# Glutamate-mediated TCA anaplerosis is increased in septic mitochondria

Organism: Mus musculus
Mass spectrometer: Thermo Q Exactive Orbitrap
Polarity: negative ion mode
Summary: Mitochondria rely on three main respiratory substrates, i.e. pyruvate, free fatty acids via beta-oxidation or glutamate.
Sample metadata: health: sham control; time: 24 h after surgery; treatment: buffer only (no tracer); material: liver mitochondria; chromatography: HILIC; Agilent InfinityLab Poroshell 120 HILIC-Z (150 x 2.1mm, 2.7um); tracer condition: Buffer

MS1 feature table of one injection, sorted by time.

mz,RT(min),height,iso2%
201.125,23.06,1.1e6,-
426.967,23.08,3.8e6,-
294.983,23.08,3.0e6,-
376.987,23.08,7.8e5,-
448.949,23.08,7.5e5,-
556.120,23.08,3.3e5,-
101.002,23.08,3.3e5,-
169.993,23.10,2.6e6,-
213.983,23.10,1.9e6,-
201.125,23.10,9.6e5,-
146.988,23.10,8.8e5,-
212.975,23.10,3.3e5,-
86.061,23.10,2.8e5,-
168.995,23.11,2.5e5,-
390.287,23.11,2.1e5,-
121.030,23.16,7.5e5,-
196.135,23.19,2.5e6,-
159.100,23.20,2.2e5,-
369.277,23.23,4.0e5,-
103.040,23.24,4.5e6,-
226.146,23.24,3.0e6,-
142.124,23.24,5.3e5,-
191.156,23.24,3.2e5,-
274.203,23.25,6.2e5,-
261.135,23.26,2.0e5,-
352.248,23.27,3.0e5,-
182.083,23.27,2.8e5,-
432.578,23.28,1.9e5,-
159.100,23.30,2.2e5,-
209.130,23.35,1.9e6,-
185.130,23.35,3.3e5,-
122.025,23.36,7.9e5,-
103.040,23.42,4.6e6,-
228.161,23.42,2.1e6,-
185.119,23.42,5.6e5,-
173.130,23.45,2.0e5,-
231.115,23.46,4.7e5,-
249.125,23.46,3.1e5,-
258.136,23.48,4.6e5,-
499.414,23.54,2.2e6,-
375.280,23.54,2.2e6,-
377.277,23.54,7.2e5,-
385.309,23.54,5.6e5,-
402.299,23.54,2.5e5,-
376.283,23.57,4.5e5,-
443.351,23.57,4.0e5,-
285.256,23.58,3.6e5,-
224.130,23.58,3.2e5,-
343.261,23.58,2.1e5,-
169.088,23.61,2.1e5,-
410.565,23.63,2.2e5,-
228.125,23.64,1.0e6,-
73.030,23.66,9.5e5,-
822.132,23.66,2.5e5,-
294.133,23.69,1.4e6,-
552.440,23.69,4.6e5,-
376.137,23.69,3.7e5,-
73.030,23.70,1.5e6,-
200.130,23.70,4.5e5,-
394.223,23.70,2.2e5,-
173.119,23.71,3.2e5,-
213.114,23.71,2.5e5,-
269.047,23.75,3.5e5,-
213.114,23.75,2.4e5,-
353.282,23.77,1.9e6,2
270.172,23.78,2.7e5,-
127.077,23.78,2.6e5,-
201.114,23.81,8.5e5,-
245.140,23.81,5.4e5,-
244.986,23.81,2.4e5,-
128.108,23.82,2.8e6,-
784.149,23.83,2.2e5,-
256.156,23.84,2.0e5,-
566.456,23.88,4.7e5,-
227.143,23.88,4.7e5,-
311.124,23.88,2.5e5,-
386.256,23.88,2.5e5,-
388.272,23.88,2.5e5,-
139.077,23.88,2.5e6,-
390.152,23.88,1.3e6,-
475.281,23.88,1.0e6,-
170.119,23.88,8.4e5,-
453.299,23.88,7.2e5,-
408.238,23.88,4.9e5,-
254.141,23.88,3.3e5,-
472.156,23.88,2.8e5,-
296.188,23.88,2.7e5,-
352.175,23.88,2.6e5,-
97.030,23.88,1.9e5,-
436.221,23.89,3.3e5,-
211.135,23.90,4.4e6,-
226.154,23.91,2.0e5,-
296.188,23.92,2.1e5,-
168.990,23.93,1.9e6,-
299.027,23.93,2.6e5,-
226.152,23.94,5.1e5,-
197.119,24.00,2.7e5,-
97.066,24.01,3.1e5,-
211.129,24.02,2.1e5,-
293.138,24.03,7.2e5,-
